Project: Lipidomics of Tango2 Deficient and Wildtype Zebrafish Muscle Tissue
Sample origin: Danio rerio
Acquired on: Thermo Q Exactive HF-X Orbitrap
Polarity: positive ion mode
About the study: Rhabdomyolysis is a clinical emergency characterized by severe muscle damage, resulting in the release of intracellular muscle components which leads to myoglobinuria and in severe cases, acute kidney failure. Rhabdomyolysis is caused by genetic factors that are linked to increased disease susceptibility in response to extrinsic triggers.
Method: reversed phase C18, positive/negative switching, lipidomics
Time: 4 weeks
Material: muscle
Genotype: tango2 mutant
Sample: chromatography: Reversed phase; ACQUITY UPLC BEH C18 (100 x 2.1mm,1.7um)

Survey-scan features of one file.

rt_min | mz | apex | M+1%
8.55 | 624.389 | 4.3e6 | -
8.55 | 670.469 | 2.8e6 | 42
8.55 | 479.234 | 2.2e6 | -
8.55 | 1872.505 | 2.1e6 | -
8.55 | 1582.084 | 1.2e6 | 123
8.57 | 1640.068 | 5.5e6 | 103
8.57 | 218.894 | 3.5e6 | -
8.57 | 683.504 | 1.4e6 | -
8.57 | 371.327 | 1.3e6 | -
8.57 | 503.108 | 1.2e6 | -
8.57 | 359.028 | 1.1e6 | -
8.57 | 365.105 | 1.1e6 | -
8.60 | 691.539 | 4.7e6 | 37
8.60 | 824.524 | 3.2e6 | 55
8.60 | 864.514 | 2.5e6 | 71
8.60 | 1716.015 | 2.4e6 | 123
8.60 | 349.346 | 1.9e6 | -
8.60 | 717.485 | 1.8e6 | -
8.60 | 294.115 | 1.7e6 | -
8.60 | 1622.027 | 1.3e6 | -
8.60 | 503.314 | 1.2e6 | -
8.60 | 718.530 | 1.2e6 | -
8.60 | 1000.438 | 1.2e6 | -
8.60 | 212.201 | 1.0e6 | -
8.60 | 419.315 | 1.0e6 | -
8.62 | 366.373 | 2.0e7 | 22
8.62 | 750.543 | 1.4e7 | 47
8.62 | 874.479 | 1.3e7 | 63
8.62 | 623.503 | 1.2e7 | 48
8.62 | 842.529 | 1.2e7 | 55
8.62 | 597.488 | 6.5e6 | -
8.62 | 1694.018 | 5.2e6 | 109
8.62 | 1678.046 | 4.0e6 | 114
8.62 | 1614.055 | 3.5e6 | 107
8.62 | 354.279 | 2.8e6 | -
8.62 | 1590.054 | 2.7e6 | 90
8.62 | 637.305 | 2.6e6 | 37
8.62 | 815.464 | 2.6e6 | -
8.62 | 426.321 | 2.3e6 | 83
8.62 | 355.284 | 2.2e6 | -
8.62 | 896.461 | 1.4e6 | -
8.62 | 1700.025 | 1.4e6 | -
8.64 | 1616.068 | 1.4e7 | 90
8.64 | 800.521 | 9.8e6 | 50
8.64 | 842.570 | 6.0e6 | 51
8.64 | 1691.092 | 4.8e6 | -
8.64 | 870.602 | 4.1e6 | 59
8.64 | 608.465 | 3.6e6 | -
8.64 | 1648.039 | 3.1e6 | -
8.64 | 1638.047 | 3.0e6 | -
8.64 | 816.495 | 2.2e6 | -
8.64 | 241.235 | 1.7e6 | -
8.64 | 826.585 | 1.1e6 | -
8.66 | 876.552 | 2.0e7 | 52
8.66 | 1634.117 | 6.4e6 | 104
8.66 | 892.526 | 5.0e6 | 50
8.66 | 821.588 | 2.9e6 | -
8.66 | 646.633 | 1.9e6 | -
8.66 | 516.426 | 1.9e6 | -
8.66 | 758.534 | 1.8e6 | -
8.66 | 383.331 | 1.7e6 | -
8.66 | 832.241 | 1.6e6 | -
8.66 | 1801.484 | 1.3e6 | -
8.66 | 868.578 | 1.1e6 | -
8.66 | 269.267 | 1.1e6 | -
8.66 | 892.582 | 1.1e6 | -
8.66 | 335.258 | 1.1e6 | -
8.66 | 546.880 | 1.0e6 | -
8.66 | 1632.099 | 9.9e5 | -
8.69 | 812.523 | 2.3e7 | 50
8.69 | 786.562 | 2.2e7 | 44
8.69 | 818.510 | 1.4e7 | 55
8.69 | 1560.101 | 1.3e7 | 97
8.69 | 671.504 | 1.1e7 | 50
8.69 | 743.463 | 5.6e6 | 38
8.69 | 1558.086 | 4.9e6 | 91
8.69 | 1281.353 | 2.3e6 | 56
8.69 | 1658.116 | 2.3e6 | 78
8.69 | 1534.085 | 2.2e6 | 119
8.69 | 602.479 | 1.4e6 | -
8.69 | 1874.502 | 1.3e6 | -
8.69 | 1579.426 | 1.1e6 | -
8.71 | 677.433 | 1.2e7 | 48
8.71 | 902.566 | 7.6e6 | 61
8.71 | 1584.100 | 5.8e6 | 119
8.71 | 621.371 | 2.9e6 | 38
8.71 | 785.557 | 2.9e6 | -
8.71 | 585.452 | 2.8e6 | -
8.71 | 607.435 | 2.3e6 | 45
8.71 | 886.592 | 2.2e6 | 75
8.71 | 203.098 | 1.0e6 | -
8.73 | 707.443 | 5.9e6 | 51
8.73 | 814.575 | 4.8e6 | 54
8.73 | 661.438 | 3.5e6 | 46
8.73 | 842.508 | 3.0e6 | -
8.73 | 894.563 | 2.6e6 | 58
8.73 | 918.543 | 2.1e6 | 58
8.73 | 429.089 | 1.6e6 | -
8.73 | 900.609 | 1.5e6 | -
8.73 | 884.585 | 1.3e6 | -
8.73 | 1505.404 | 1.0e6 | -
8.75 | 864.589 | 2.5e6 | 67
8.78 | 599.504 | 1.6e7 | 44
8.78 | 621.488 | 1.5e7 | 50
8.78 | 835.572 | 5.1e6 | -
8.78 | 784.489 | 2.7e6 | -
8.78 | 712.493 | 2.3e6 | -
8.78 | 436.794 | 2.1e6 | -
8.78 | 565.308 | 1.1e6 | -
8.80 | 1796.698 | 7.4e6 | 107
8.80 | 429.373 | 7.1e6 | 31
8.80 | 784.550 | 3.4e6 | -
8.80 | 737.492 | 2.6e6 | -
8.80 | 907.364 | 2.1e6 | 111
8.80 | 723.602 | 1.8e6 | 66
8.80 | 1013.428 | 1.7e6 | 146
8.80 | 950.730 | 1.4e6 | -
8.80 | 559.545 | 1.1e6 | -
8.82 | 531.408 | 1.4e7 | 33
8.82 | 846.602 | 7.2e6 | 51
8.82 | 690.508 | 6.7e6 | 41
8.82 | 882.523 | 4.5e6 | -
8.82 | 464.447 | 4.1e6 | 44
8.82 | 553.390 | 3.9e6 | 42
8.82 | 719.480 | 2.0e6 | -
8.82 | 315.168 | 1.9e6 | -
8.82 | 504.439 | 1.7e6 | -
8.82 | 222.222 | 1.5e6 | -
8.82 | 1276.019 | 1.3e6 | -
8.84 | 700.489 | 2.1e6 | -
8.84 | 851.598 | 1.4e6 | -
8.86 | 573.488 | 5.1e6 | 44
8.86 | 759.675 | 1.3e6 | -
8.89 | 1484.632 | 1.8e7 | 105
8.89 | 793.477 | 6.4e6 | 50
8.89 | 1642.088 | 3.6e6 | 102
8.89 | 218.897 | 3.6e6 | -
8.89 | 493.131 | 1.4e6 | -
8.89 | 669.484 | 1.3e6 | -
8.89 | 1039.489 | 1.0e6 | -
8.91 | 671.504 | 2.3e7 | 44
8.91 | 1636.132 | 9.4e6 | 100
8.91 | 1505.107 | 7.8e6 | 64
8.91 | 760.549 | 6.5e6 | 48
8.91 | 1508.066 | 6.1e6 | 77
8.91 | 1598.117 | 5.4e6 | 41
8.91 | 1572.100 | 4.3e6 | 102
8.91 | 681.551 | 4.2e6 | 46
8.91 | 1634.119 | 3.9e6 | 96
8.91 | 721.459 | 3.5e6 | 42
8.91 | 1592.074 | 3.0e6 | 83
8.91 | 1622.116 | 2.9e6 | 109
8.91 | 834.505 | 2.8e6 | 76
8.91 | 1666.139 | 2.6e6 | -
8.91 | 1668.103 | 2.6e6 | 140
8.91 | 657.532 | 2.5e6 | -
8.91 | 1568.078 | 2.5e6 | -
8.91 | 736.492 | 2.3e6 | -
8.91 | 1455.093 | 2.3e6 | -
8.91 | 713.500 | 2.2e6 | 52
8.91 | 595.472 | 2.1e6 | -
8.91 | 1591.119 | 2.0e6 | -
8.91 | 879.743 | 2.0e6 | -
8.91 | 638.452 | 1.9e6 | -
8.91 | 1873.504 | 1.9e6 | -
8.91 | 809.452 | 1.6e6 | -
8.91 | 845.526 | 1.4e6 | -
8.91 | 839.587 | 1.4e6 | -
8.91 | 299.062 | 1.3e6 | -
8.93 | 738.507 | 1.6e7 | 50
8.93 | 1534.087 | 1.4e7 | 99
8.93 | 597.488 | 1.4e7 | 47
8.93 | 1560.103 | 1.0e7 | 95
8.93 | 792.496 | 4.6e6 | -
8.93 | 218.890 | 4.5e6 | -
8.93 | 883.533 | 3.9e6 | 37
8.93 | 670.524 | 3.6e6 | -
8.93 | 1134.814 | 3.3e6 | 88
8.93 | 1618.085 | 3.3e6 | 72
8.93 | 567.910 | 2.7e6 | 62
8.93 | 717.447 | 2.7e6 | -
8.93 | 1546.085 | 2.5e6 | 54
8.93 | 1686.147 | 2.3e6 | 104
8.93 | 1558.086 | 2.2e6 | -
8.93 | 748.548 | 1.9e6 | -
8.93 | 335.131 | 1.5e6 | -
8.93 | 1868.504 | 1.4e6 | 147
8.93 | 629.588 | 1.1e6 | -
8.95 | 623.504 | 1.6e7 | 44
8.95 | 818.510 | 8.9e6 | 48
8.95 | 218.893 | 4.7e6 | -
8.95 | 1548.101 | 3.8e6 | -
8.95 | 1522.087 | 2.8e6 | 98
8.95 | 663.418 | 2.1e6 | -
8.95 | 593.456 | 2.0e6 | -
8.95 | 905.516 | 1.5e6 | -
8.95 | 256.263 | 1.4e6 | -
8.95 | 688.529 | 1.3e6 | -
8.98 | 649.519 | 1.9e7 | 53
8.98 | 928.584 | 5.9e6 | 52
8.98 | 710.518 | 3.5e6 | 63
8.98 | 743.462 | 3.4e6 | -
8.98 | 874.554 | 2.8e6 | 47
8.98 | 1652.446 | 2.3e6 | -
8.98 | 1726.466 | 2.1e6 | -
8.98 | 1710.149 | 2.0e6 | 80
8.98 | 294.160 | 1.7e6 | -
8.98 | 931.531 | 1.7e6 | -
8.98 | 842.515 | 1.4e6 | -
8.98 | 559.472 | 1.1e6 | -
9.00 | 611.467 | 1.0e7 | 40
9.00 | 633.449 | 9.4e6 | 41
9.00 | 628.494 | 8.1e6 | 41
9.00 | 842.568 | 7.5e6 | 48
9.00 | 868.584 | 4.9e6 | 63
9.00 | 335.258 | 3.6e6 | -
9.00 | 649.424 | 3.1e6 | -
9.00 | 909.549 | 2.9e6 | -
9.00 | 912.609 | 2.2e6 | -
9.00 | 926.575 | 1.7e6 | -
9.00 | 482.149 | 1.6e6 | -
9.00 | 1801.483 | 1.3e6 | -
9.00 | 944.559 | 1.1e6 | -
9.02 | 896.618 | 8.6e6 | 52
9.02 | 774.564 | 3.2e6 | 57
9.02 | 1153.722 | 2.1e6 | -
9.02 | 726.543 | 1.8e6 | -
9.02 | 1504.409 | 1.7e6 | -
9.02 | 589.556 | 1.5e6 | -
9.04 | 384.326 | 1.1e7 | -
9.04 | 918.542 | 6.0e6 | 77
9.04 | 707.606 | 4.4e6 | 49
9.04 | 445.368 | 3.8e6 | -
9.04 | 762.545 | 3.4e6 | 48
9.04 | 611.502 | 2.8e6 | 47
9.04 | 744.678 | 2.2e6 | -
9.04 | 287.137 | 1.9e6 | -
9.04 | 843.495 | 1.6e6 | -
9.04 | 1737.167 | 1.5e6 | -
9.04 | 1649.139 | 1.5e6 | -
9.04 | 885.600 | 1.4e6 | -
9.04 | 772.729 | 1.3e6 | -
9.04 | 228.232 | 1.1e6 | -
9.04 | 1526.661 | 9.9e5 | -
9.07 | 684.612 | 1.8e6 | -
9.07 | 709.422 | 1.4e6 | -
9.09 | 386.342 | 9.2e6 | 27
9.11 | 665.655 | 1.2e7 | 49
9.11 | 752.521 | 1.2e7 | 48
9.11 | 1194.819 | 1.1e7 | 88
9.11 | 764.522 | 9.6e6 | 49
9.11 | 798.562 | 9.4e6 | 48
9.11 | 743.678 | 5.0e6 | -
9.11 | 736.548 | 5.0e6 | 42
9.11 | 385.330 | 3.1e6 | -
9.11 | 772.548 | 2.6e6 | 55
9.11 | 894.541 | 2.5e6 | 72
9.11 | 1430.389 | 1.9e6 | -
9.11 | 681.594 | 1.8e6 | -
9.11 | 693.448 | 1.6e6 | -
9.11 | 894.601 | 1.6e6 | -
9.11 | 1648.132 | 1.4e6 | -
9.11 | 1215.748 | 1.4e6 | -
9.11 | 1874.505 | 1.2e6 | -
9.11 | 657.592 | 1.1e6 | -
9.13 | 810.505 | 1.4e7 | 46
9.13 | 862.589 | 7.9e6 | 38
9.13 | 714.543 | 5.6e6 | 46
9.13 | 1576.033 | 5.6e6 | 122
9.13 | 838.589 | 5.2e6 | -
9.13 | 683.608 | 4.4e6 | -
9.13 | 1580.066 | 2.9e6 | -
9.13 | 755.462 | 2.2e6 | -
9.13 | 1578.427 | 2.1e6 | -
9.13 | 683.465 | 2.0e6 | -
9.13 | 663.640 | 2.0e6 | -
9.16 | 898.595 | 1.4e7 | 49
9.16 | 712.492 | 1.2e7 | 42
9.16 | 571.472 | 8.1e6 | 52
9.16 | 494.566 | 5.1e6 | -
9.16 | 882.525 | 4.0e6 | -
9.16 | 826.479 | 2.7e6 | -
9.16 | 1013.927 | 2.2e6 | -
9.16 | 1727.464 | 1.4e6 | -
9.18 | 760.488 | 5.6e6 | -
9.18 | 880.515 | 4.0e6 | -
9.18 | 1569.075 | 3.7e6 | -
9.18 | 881.517 | 3.7e6 | -
9.18 | 763.568 | 3.0e6 | -
9.18 | 750.544 | 1.8e6 | -
9.18 | 744.516 | 1.3e6 | -
9.18 | 737.583 | 1.3e6 | -
9.20 | 912.549 | 3.0e6 | -
9.20 | 1630.140 | 2.2e6 | -
9.22 | 599.504 | 1.9e7 | 41
9.22 | 1654.146 | 1.3e7 | 96
9.22 | 723.534 | 9.7e6 | 52
9.22 | 896.579 | 8.6e6 | 61
9.22 | 1544.108 | 7.8e6 | 110
9.22 | 1572.108 | 6.8e6 | 91
9.22 | 437.801 | 6.5e6 | 61
9.22 | 1518.054 | 5.1e6 | 95
9.22 | 746.511 | 3.6e6 | -
9.22 | 907.530 | 3.1e6 | -
9.22 | 1604.132 | 2.7e6 | 122
9.22 | 1794.487 | 2.4e6 | -
9.22 | 432.126 | 2.4e6 | -
9.22 | 1134.314 | 1.9e6 | -
9.22 | 585.489 | 1.8e6 | -
9.22 | 339.289 | 1.8e6 | -
9.22 | 759.440 | 1.8e6 | -
9.22 | 272.259 | 1.3e6 | -
9.25 | 716.522 | 1.5e7 | 50
9.25 | 1618.081 | 1.1e7 | 98
9.25 | 1598.118 | 9.9e6 | 96
9.25 | 743.463 | 8.5e6 | 45
9.25 | 1510.086 | 7.8e6 | 89
9.25 | 1548.105 | 7.2e6 | 118
9.25 | 1582.086 | 6.0e6 | 89
9.25 | 1570.128 | 5.7e6 | -
9.25 | 1644.098 | 5.3e6 | 106
9.25 | 885.549 | 4.5e6 | -
9.25 | 1680.159 | 3.9e6 | 97
9.25 | 1636.135 | 3.9e6 | 118
9.25 | 726.506 | 3.7e6 | -
9.25 | 1559.094 | 3.6e6 | -
9.25 | 1624.128 | 3.5e6 | 111
9.25 | 524.313 | 2.2e6 | -
9.25 | 1573.603 | 1.8e6 | -
9.27 | 713.559 | 2.3e7 | 49
9.27 | 860.523 | 8.0e6 | 51
9.27 | 1567.120 | 6.8e6 | -
9.27 | 1592.134 | 6.3e6 | 84
9.27 | 1608.098 | 4.5e6 | 145
9.27 | 1662.149 | 3.9e6 | 94
9.27 | 1666.150 | 3.7e6 | 106
9.27 | 1498.085 | 3.0e6 | 110
9.27 | 1631.140 | 2.9e6 | -
9.27 | 1577.133 | 2.8e6 | -
9.29 | 812.579 | 1.6e7 | 42
9.29 | 844.525 | 1.3e7 | 58
9.29 | 822.600 | 1.1e7 | -
9.29 | 1594.089 | 4.6e6 | 91
9.29 | 769.477 | 4.3e6 | 63
9.29 | 677.560 | 3.4e6 | -
9.29 | 637.482 | 3.3e6 | -
9.31 | 752.559 | 2.0e7 | 55
9.31 | 844.587 | 1.2e7 | 53
9.31 | 563.552 | 6.7e6 | -
9.31 | 654.510 | 3.4e6 | -
9.31 | 1870.507 | 2.9e6 | -
9.31 | 908.260 | 2.9e6 | -
9.31 | 314.121 | 1.3e6 | -
9.34 | 673.520 | 1.5e7 | 49
9.34 | 720.498 | 4.6e6 | -
9.34 | 904.581 | 3.2e6 | -
9.34 | 425.801 | 2.8e6 | -
9.34 | 547.471 | 1.2e6 | -
9.36 | 788.577 | 2.3e7 | -
9.36 | 750.508 | 8.2e6 | 41
9.36 | 1596.103 | 4.5e6 | 68
9.36 | 1448.069 | 3.9e6 | 81
9.36 | 1486.085 | 3.2e6 | -
9.36 | 502.330 | 1.9e6 | -
9.36 | 294.115 | 1.6e6 | -
9.38 | 762.561 | 1.8e7 | 45
9.38 | 1570.149 | 7.1e6 | 78
9.38 | 1575.121 | 6.3e6 | -
9.38 | 1738.730 | 6.0e6 | 119
9.38 | 719.466 | 6.0e6 | 44
9.38 | 1632.160 | 5.0e6 | 102
9.38 | 1549.607 | 4.6e6 | -
9.38 | 1607.152 | 4.6e6 | -
9.38 | 609.487 | 4.0e6 | -
9.38 | 635.503 | 3.1e6 | -
9.38 | 823.534 | 2.1e6 | -
9.38 | 1558.104 | 2.1e6 | -
9.38 | 1532.082 | 1.9e6 | -
9.38 | 521.530 | 1.8e6 | -
9.38 | 832.237 | 1.5e6 | -
9.40 | 794.510 | 2.1e7 | 45
9.40 | 1544.130 | 1.2e7 | 89
9.40 | 1500.102 | 1.1e7 | 90
9.40 | 1474.085 | 9.7e6 | 82
9.40 | 1525.105 | 6.9e6 | -
9.40 | 1477.132 | 6.3e6 | 65
9.40 | 1534.084 | 6.1e6 | 77
9.40 | 1503.145 | 5.9e6 | 77
9.40 | 1518.111 | 5.4e6 | 144
9.40 | 637.517 | 5.3e6 | -
9.40 | 743.568 | 4.3e6 | -
9.40 | 1562.611 | 3.6e6 | -
9.40 | 735.438 | 2.8e6 | -
9.43 | 789.579 | 1.1e7 | -
9.43 | 1527.124 | 7.5e6 | 56
9.43 | 776.521 | 7.1e6 | 40
9.43 | 727.514 | 2.2e6 | -
9.43 | 522.355 | 2.2e6 | -
9.43 | 1603.096 | 2.0e6 | -
9.43 | 518.325 | 1.7e6 | -
